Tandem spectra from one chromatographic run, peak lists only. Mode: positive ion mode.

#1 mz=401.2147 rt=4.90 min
{"productMz": [86.100, 115.962, 125.097, 129.101, 133.969, 179.063, 183.962, 221.148, 275.115, 289.223, 335.988, 336.023, 343.135, 354.880, 356.998, 361.037, 367.010, 367.999, 378.004, 399.245, 399.310, 401.217], "I": [569, 1254, 310, 310, 375, 323, 517, 504, 594, 362, 323, 362, 336, 375, 1188, 349, 504, 362, 491, 465, 336, 10000]}

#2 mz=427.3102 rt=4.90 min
{"productMz": [171.139, 172.141, 409.282], "I": [10000, 1078, 1517]}

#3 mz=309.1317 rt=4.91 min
{"productMz": [87.046, 99.061, 118.969, 123.082, 123.117, 183.954, 186.828, 191.146, 230.950, 233.835, 249.110, 269.002, 291.193, 307.142, 307.262, 309.132], "I": [897, 631, 598, 1063, 864, 731, 665, 764, 665, 598, 731, 764, 731, 731, 897, 10000]}

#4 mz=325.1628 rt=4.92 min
{"productMz": [77.039, 83.010, 98.973, 98.986, 109.107, 117.068, 123.119, 163.163, 174.989, 185.024, 187.147, 236.036, 249.159, 251.008, 263.168, 265.148, 266.139, 282.075, 300.905, 323.149, 323.184, 325.165], "I": [438, 551, 486, 940, 486, 340, 908, 438, 583, 308, 502, 600, 308, 421, 276, 940, 794, 356, 405, 826, 1021, 10000]}

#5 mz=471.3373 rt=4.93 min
{"productMz": [133.085, 171.139, 172.143, 453.306, 454.307, 471.332], "I": [503, 10000, 1031, 2192, 734, 538]}

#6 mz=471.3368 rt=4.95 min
{"productMz": [171.139, 172.142, 453.308, 469.206], "I": [10000, 1279, 1602, 553]}

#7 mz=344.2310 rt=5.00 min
{"productMz": [121.065, 121.100, 122.068, 135.081, 135.117, 147.080, 147.117, 161.096, 161.134, 163.149, 173.097, 267.176, 269.191, 270.195, 297.221, 298.226, 307.205, 325.215, 326.220, 344.232], "I": [10000, 427, 1292, 811, 1949, 936, 440, 1361, 487, 639, 974, 711, 3896, 916, 1835, 451, 479, 1614, 459, 572]}

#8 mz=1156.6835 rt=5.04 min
{"productMz": [212.165, 214.085, 232.095, 338.208, 357.187, 425.242, 443.248, 471.269, 488.275, 538.335, 539.321, 556.343, 557.340, 663.286, 669.423, 670.431, 714.453, 928.533, 945.527, 946.526, 1138.674, 1156.682], "I": [1573, 3093, 2148, 963, 944, 3352, 2074, 926, 4353, 3594, 1482, 2964, 1204, 1037, 1815, 1630, 1777, 1000, 1797, 1111, 1074, 10000]}

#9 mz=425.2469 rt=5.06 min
{"productMz": [85.064, 124.083, 133.085, 134.091, 139.072, 145.050, 171.094, 171.138, 172.143, 193.050, 222.156, 225.007, 229.141, 256.959, 278.021, 391.149, 391.660, 400.655, 409.162, 422.737, 423.191, 425.248], "I": [974, 1104, 909, 1039, 942, 1071, 1234, 6753, 1461, 1104, 1006, 1104, 974, 1136, 1201, 1104, 1201, 909, 974, 974, 3928, 10000]}

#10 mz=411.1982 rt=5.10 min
{"productMz": [76.037, 86.099, 89.062, 97.036, 108.090, 120.081, 147.118, 149.130, 177.136, 193.065, 226.189, 239.013, 243.001, 269.146, 349.164, 349.197, 350.205, 351.173, 352.186, 405.155, 409.224, 411.199], "I": [596, 971, 596, 817, 574, 574, 1259, 2671, 640, 729, 574, 729, 729, 596, 1082, 905, 574, 2362, 618, 1126, 1192, 10000]}

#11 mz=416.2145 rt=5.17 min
{"productMz": [119.086, 120.089, 135.082], "I": [10000, 1107, 2393]}

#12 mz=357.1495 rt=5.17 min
{"productMz": [89.057, 99.122, 143.053, 157.089, 185.096, 217.199, 240.952, 267.223, 287.954, 311.167, 315.193, 331.194, 332.201, 343.318, 349.032, 355.179, 355.247, 357.148], "I": [825, 1134, 584, 1134, 550, 859, 687, 1272, 1100, 619, 1512, 1168, 1993, 1306, 997, 894, 1443, 10000]}

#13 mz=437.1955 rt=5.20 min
{"productMz": [133.099, 145.107, 157.155, 258.977, 353.172, 354.673, 360.355, 361.075, 387.181, 388.147, 391.148, 403.318, 405.163, 409.153, 412.129, 413.115, 429.183, 430.134, 431.141, 432.138, 433.162, 437.197], "I": [442, 442, 474, 553, 458, 790, 506, 442, 584, 442, 774, 490, 743, 980, 806, 616, 474, 1912, 1343, 679, 790, 10000]}

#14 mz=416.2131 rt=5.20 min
{"productMz": [119.086, 120.089, 135.082, 147.065, 391.144, 405.162, 409.156], "I": [10000, 1621, 3157, 407, 630, 446, 776]}

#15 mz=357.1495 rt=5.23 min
{"productMz": [81.070, 113.095, 125.097, 143.082, 144.093, 175.153, 178.024, 186.023, 213.059, 221.154, 226.151, 235.208, 313.190, 314.183, 314.283, 315.212, 329.142, 331.192, 331.984, 332.302, 355.241, 357.146], "I": [457, 522, 717, 348, 522, 370, 630, 478, 435, 696, 370, 391, 804, 609, 457, 370, 391, 500, 500, 435, 587, 10000]}

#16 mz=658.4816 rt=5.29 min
{"productMz": [89.061, 101.096, 107.085, 117.090, 118.091, 143.077, 175.133, 176.139, 233.178, 234.175, 291.218, 292.221, 309.224, 310.221, 311.264, 349.255, 357.158, 425.324, 485.273, 655.320, 655.380, 656.727], "I": [858, 1201, 468, 10000, 1108, 577, 6099, 1201, 3042, 1404, 1654, 499, 749, 515, 484, 687, 796, 546, 733, 842, 484, 546]}

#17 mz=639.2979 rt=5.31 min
{"productMz": [123.048, 129.072, 133.103, 143.086, 157.102, 171.120, 199.149, 243.154, 259.170, 275.196, 327.199, 339.195, 399.205, 401.232, 537.309, 559.287, 579.234, 579.276, 581.252, 625.489, 636.313, 639.303], "I": [1035, 2413, 1066, 941, 1379, 1630, 2695, 1003, 2413, 1191, 1003, 1693, 1567, 1097, 1003, 1567, 1160, 2007, 2413, 1411, 1661, 10000]}

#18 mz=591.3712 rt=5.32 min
{"productMz": [118.086, 137.098, 203.124, 239.040, 246.951, 254.143, 269.209, 283.244, 285.063, 329.193, 424.941, 429.286, 434.745, 435.278, 525.610, 535.343, 545.370, 547.355, 549.104, 570.181, 588.724, 591.366], "I": [693, 566, 382, 453, 311, 467, 368, 339, 354, 354, 325, 523, 354, 354, 325, 368, 1118, 325, 481, 396, 339, 10000]}

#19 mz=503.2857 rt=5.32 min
{"productMz": [118.050, 133.099, 145.109, 161.123, 199.133, 233.026, 247.175, 248.182, 263.200, 278.010, 323.178, 325.202, 326.202, 367.283, 375.195, 423.160, 434.147, 435.150, 457.275, 485.046, 501.274, 503.285], "I": [407, 849, 679, 407, 407, 560, 645, 509, 475, 458, 509, 458, 475, 424, 509, 424, 424, 441, 1240, 407, 492, 10000]}

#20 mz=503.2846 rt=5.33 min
{"productMz": [83.047, 167.037, 225.117, 241.103, 247.172, 257.152, 261.220, 288.070, 289.022, 307.187, 319.124, 399.232, 405.136, 427.240, 431.085, 435.730, 440.151, 447.183, 457.281, 458.284, 501.281, 503.283], "I": [297, 345, 297, 316, 422, 384, 297, 326, 297, 316, 432, 652, 336, 384, 297, 403, 326, 307, 1169, 479, 288, 10000]}

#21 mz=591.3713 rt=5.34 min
{"productMz": [110.104, 118.087, 123.122, 131.076, 175.097, 201.161, 209.120, 213.110, 215.067, 226.938, 315.179, 323.018, 435.773, 473.249, 488.309, 535.254, 539.385, 547.168, 587.870, 589.283, 589.338, 591.374], "I": [663, 640, 1114, 782, 758, 569, 758, 972, 711, 782, 1090, 806, 711, 758, 592, 995, 948, 616, 735, 616, 829, 10000]}

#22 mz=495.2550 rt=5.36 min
{"productMz": [87.045, 119.083, 120.091, 135.120, 159.002, 175.148, 235.174, 262.940, 315.184, 318.179, 325.273, 326.283, 355.083, 375.218, 405.168, 435.235, 437.217, 446.146, 471.177, 493.238, 493.282, 495.260], "I": [1459, 629, 495, 709, 562, 1445, 723, 709, 602, 522, 1366, 776, 522, 844, 656, 1071, 1687, 522, 536, 910, 509, 10000]}

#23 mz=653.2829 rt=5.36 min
{"productMz": [117.094, 139.020, 152.035, 156.080, 165.130, 166.050, 169.122, 233.167, 267.192, 343.200, 353.173, 357.140, 373.891, 395.003, 409.697, 437.122, 449.825, 593.249, 616.319, 640.432, 642.996, 653.280], "I": [838, 950, 810, 1006, 894, 754, 810, 838, 670, 782, 726, 1118, 2095, 698, 1173, 1033, 810, 1620, 726, 838, 698, 10000]}

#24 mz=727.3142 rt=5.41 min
{"productMz": [147.119, 169.097, 170.105, 226.167, 227.123, 269.223, 345.182, 357.159, 405.171, 487.216, 605.303, 606.303, 607.274, 617.326, 667.318, 668.271, 704.314, 721.317, 723.868, 724.357, 725.332, 727.319], "I": [709, 685, 828, 1749, 780, 804, 756, 780, 1229, 1064, 945, 851, 1064, 756, 780, 780, 1017, 993, 709, 1088, 2482, 10000]}

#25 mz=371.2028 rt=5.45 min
{"productMz": [120.013, 122.069, 133.101, 142.074, 144.097, 151.076, 159.008, 161.130, 182.978, 203.138, 251.166, 251.202, 287.975, 299.191, 301.241, 329.195, 338.000, 346.209, 353.213, 355.954, 369.249, 371.206], "I": [674, 719, 764, 472, 629, 674, 517, 674, 696, 450, 494, 427, 787, 719, 450, 652, 562, 1595, 607, 562, 427, 10000]}

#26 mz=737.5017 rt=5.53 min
{"productMz": [89.058, 129.070, 172.121, 173.076, 173.126, 190.128, 269.191, 323.701, 336.259, 369.241, 372.172, 405.159, 419.181, 587.134, 681.347, 684.847, 717.314, 731.338, 732.084, 735.294, 735.488, 737.504], "I": [208, 523, 258, 208, 208, 195, 378, 246, 202, 258, 202, 233, 265, 195, 208, 240, 265, 246, 214, 372, 208, 10000]}

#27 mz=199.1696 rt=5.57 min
{"productMz": [81.069, 85.101, 95.085, 114.973, 154.104, 155.964, 156.135, 199.170], "I": [1466, 906, 587, 613, 453, 667, 746, 10000]}

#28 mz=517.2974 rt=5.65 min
{"productMz": [104.102, 118.087, 125.002, 150.085, 182.169, 184.070, 185.079, 278.229, 283.014, 319.145, 327.027, 337.260, 361.726, 363.155, 407.115, 414.082, 449.163, 454.169, 459.165, 472.184, 515.350, 517.300], "I": [615, 423, 563, 461, 359, 1293, 371, 384, 423, 743, 359, 384, 461, 448, 384, 384, 1088, 486, 410, 1255, 435, 10000]}

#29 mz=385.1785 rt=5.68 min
{"productMz": [79.055, 133.102, 139.025, 140.028, 147.117, 181.129, 189.132, 223.921, 237.112, 326.155, 331.285, 338.030, 360.224, 361.215, 373.217, 385.175], "I": [841, 1931, 748, 623, 529, 872, 498, 685, 1059, 654, 685, 997, 717, 654, 717, 10000]}

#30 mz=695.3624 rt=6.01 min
{"productMz": [101.061, 117.071, 121.103, 145.107, 171.115, 385.178, 413.224, 457.265, 517.277, 517.435, 533.263, 555.335, 575.309, 577.294, 577.324, 635.343, 636.336, 637.330, 638.320, 693.332, 693.431, 695.356], "I": [1271, 938, 917, 2458, 854, 1042, 833, 1583, 1771, 896, 812, 1250, 792, 812, 979, 2605, 812, 2291, 1438, 1208, 875, 10000]}

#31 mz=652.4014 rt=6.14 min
{"productMz": [89.059, 124.079, 133.085, 144.079, 155.099, 166.092, 177.114, 188.108, 210.116, 221.139, 247.201, 248.208, 254.145, 291.232, 309.194, 311.205, 407.202, 451.235, 495.259, 645.406, 650.756, 652.400], "I": [9023, 1460, 10000, 2800, 1542, 1521, 5860, 1724, 2393, 2393, 2556, 1542, 1663, 3041, 1643, 1765, 2353, 2657, 1663, 1907, 3307, 6369]}

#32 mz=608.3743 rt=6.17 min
{"productMz": [80.056, 89.059, 121.064, 133.089, 144.078, 159.116, 165.096, 166.093, 175.097, 177.111, 188.101, 210.117, 229.196, 247.205, 311.203, 495.253, 529.294, 551.279, 601.051, 602.715, 606.719, 608.376], "I": [2917, 5962, 3840, 4688, 3018, 2744, 2544, 2568, 3042, 6484, 2444, 2494, 6831, 4089, 3540, 2668, 2817, 4988, 4714, 2717, 3018, 10000]}

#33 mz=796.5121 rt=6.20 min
{"productMz": [89.059, 227.203, 228.204, 595.334, 792.558, 793.476, 793.977, 794.481, 794.982, 796.512], "I": [230, 268, 191, 258, 246, 992, 1021, 672, 134, 10000]}

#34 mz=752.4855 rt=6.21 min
{"productMz": [89.059, 133.087, 177.114, 221.141, 227.201, 551.308, 748.537, 749.451, 749.529, 749.950, 750.456, 750.955, 752.485], "I": [142, 278, 194, 135, 238, 232, 154, 1242, 130, 1051, 562, 180, 10000]}

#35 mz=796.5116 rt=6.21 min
{"productMz": [227.201, 228.206, 595.330, 792.557, 793.474, 793.981, 794.479, 796.512], "I": [157, 279, 292, 184, 713, 445, 311, 10000]}

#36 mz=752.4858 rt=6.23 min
{"productMz": [227.199, 228.208, 551.305, 749.449, 749.953, 750.448, 752.486], "I": [131, 171, 375, 485, 376, 216, 10000]}

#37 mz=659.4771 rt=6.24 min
{"productMz": [89.060, 133.087, 227.201, 228.205, 641.448, 642.450, 659.477], "I": [594, 657, 10000, 1534, 1256, 523, 2039]}

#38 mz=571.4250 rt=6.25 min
{"productMz": [89.059, 133.086, 227.201, 228.205, 553.395, 554.399, 571.423], "I": [432, 670, 10000, 1703, 1705, 533, 1026]}

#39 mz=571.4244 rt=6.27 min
{"productMz": [89.060, 133.086, 227.201, 228.205, 553.396, 554.399, 571.424], "I": [415, 467, 10000, 1648, 1681, 555, 1011]}

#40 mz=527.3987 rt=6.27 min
{"productMz": [227.201, 228.204, 509.367, 510.371, 527.397], "I": [10000, 1362, 1313, 453, 557]}

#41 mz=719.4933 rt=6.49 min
{"productMz": [124.047, 133.092, 147.117, 157.077, 190.152, 283.241, 309.290, 343.261, 363.264, 387.206, 483.311, 512.301, 557.079, 596.362, 603.367, 643.358, 663.376, 715.265, 716.456, 716.972, 717.470, 719.486], "I": [671, 923, 721, 621, 772, 587, 604, 1057, 872, 671, 1761, 638, 671, 772, 822, 772, 1292, 705, 755, 1074, 3557, 10000]}

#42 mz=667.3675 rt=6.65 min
{"productMz": [99.046, 105.061, 124.083, 183.141, 187.133, 197.131, 265.728, 285.266, 427.277, 485.322, 487.308, 522.524, 547.335, 605.358, 606.378, 607.342, 608.354, 663.467, 664.386, 664.455, 665.390, 667.365], "I": [411, 336, 336, 318, 355, 327, 355, 364, 916, 411, 1299, 421, 608, 888, 411, 1785, 439, 411, 542, 981, 2252, 10000]}

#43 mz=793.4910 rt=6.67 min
{"productMz": [102.066, 103.056, 142.939, 144.076, 166.091, 201.105, 242.284, 250.174, 279.038, 279.250, 309.265, 405.150, 431.760, 495.286, 509.271, 524.975, 555.282, 747.487, 749.489, 789.534, 791.448, 793.492], "I": [543, 543, 603, 860, 498, 558, 769, 498, 663, 694, 528, 528, 543, 588, 528, 754, 543, 1569, 905, 1101, 829, 10000]}

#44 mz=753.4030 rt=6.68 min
{"productMz": [157.125, 221.196, 393.275, 453.297, 513.317, 514.330, 515.317, 573.347, 574.331, 633.358, 634.391, 691.409, 693.389, 694.386, 695.389, 749.471, 750.410, 750.469, 751.421, 751.510, 751.718, 753.403], "I": [426, 435, 435, 795, 1287, 501, 407, 1864, 369, 1003, 530, 407, 2101, 738, 861, 1428, 672, 2242, 1647, 1230, 520, 10000]}

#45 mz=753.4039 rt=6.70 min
{"productMz": [121.067, 144.079, 157.105, 201.164, 451.318, 453.307, 457.329, 513.326, 514.317, 573.341, 574.349, 631.366, 633.364, 691.404, 693.375, 694.390, 749.470, 750.463, 751.420, 751.455, 751.531, 753.408], "I": [418, 627, 407, 690, 491, 1703, 481, 951, 637, 930, 575, 491, 1327, 825, 3271, 888, 1055, 1630, 3447, 2498, 1473, 10000]}

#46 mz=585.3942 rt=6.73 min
{"productMz": [89.059, 95.080, 107.090, 133.087, 145.100, 177.165, 204.107, 228.199, 246.236, 253.106, 254.256, 286.215, 330.019, 406.293, 462.286, 485.329, 522.310, 572.682, 582.339, 583.344, 583.732, 585.400], "I": [699, 536, 536, 975, 536, 536, 536, 667, 651, 585, 569, 536, 553, 585, 1138, 602, 1626, 781, 4846, 2896, 813, 10000]}

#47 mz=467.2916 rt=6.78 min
{"productMz": [80.056, 89.058, 109.099, 133.085, 135.119, 157.102, 172.074, 209.197, 211.205, 219.126, 227.201, 228.206, 255.234, 256.239, 283.076, 283.172, 307.027, 307.189, 464.281, 465.261, 465.315, 467.294], "I": [186, 413, 335, 712, 197, 168, 203, 197, 401, 245, 3955, 544, 1705, 1149, 168, 245, 180, 173, 371, 353, 221, 10000]}

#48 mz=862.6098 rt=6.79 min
{"productMz": [89.061, 133.086, 255.233, 256.237, 862.609], "I": [829, 925, 10000, 1504, 5801]}

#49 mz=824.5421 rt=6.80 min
{"productMz": [255.233, 256.236, 595.327, 820.585, 824.545], "I": [411, 298, 230, 200, 10000]}

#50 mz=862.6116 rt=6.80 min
{"productMz": [89.060, 133.086, 255.233, 256.236, 845.577, 862.609], "I": [1133, 455, 10000, 1423, 479, 4509]}

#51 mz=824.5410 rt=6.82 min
{"productMz": [255.234, 256.237, 257.241, 595.322, 820.594, 824.543], "I": [201, 145, 196, 190, 196, 10000]}

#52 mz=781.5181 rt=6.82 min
{"productMz": [779.512, 781.518], "I": [10000, 1113]}

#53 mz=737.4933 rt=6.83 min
{"productMz": [735.487, 737.494], "I": [10000, 1140]}

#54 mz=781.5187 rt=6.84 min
{"productMz": [779.512, 781.519], "I": [10000, 1014]}

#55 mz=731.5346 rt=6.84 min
{"productMz": [89.060, 133.087, 255.233, 256.237, 713.506, 714.508, 731.535], "I": [478, 421, 10000, 1434, 1218, 424, 3569]}

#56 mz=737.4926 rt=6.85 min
{"productMz": [735.487, 737.493], "I": [10000, 1133]}

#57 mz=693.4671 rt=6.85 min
{"productMz": [691.460, 693.466], "I": [10000, 1008]}

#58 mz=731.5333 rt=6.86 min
{"productMz": [133.086, 255.233, 256.235, 713.506, 731.535], "I": [628, 10000, 1417, 569, 1616]}

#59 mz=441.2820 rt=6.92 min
{"productMz": [87.046, 121.066, 135.110, 145.103, 195.110, 209.182, 215.051, 223.199, 239.152, 255.233, 259.136, 265.106, 272.166, 311.309, 323.167, 379.214, 379.273, 382.124, 383.285, 413.854, 418.381, 441.284], "I": [239, 206, 189, 117, 128, 167, 111, 122, 139, 328, 111, 156, 206, 195, 139, 139, 145, 122, 134, 117, 134, 10000]}

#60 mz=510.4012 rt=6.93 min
{"productMz": [255.233, 256.236, 493.372, 494.380, 510.398], "I": [10000, 1625, 2028, 584, 1105]}

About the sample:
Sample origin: Homo sapiens
MS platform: maXis impact HD
This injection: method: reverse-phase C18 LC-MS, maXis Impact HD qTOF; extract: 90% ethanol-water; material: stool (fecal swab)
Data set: American Gut Phase 1 - Metabolomics
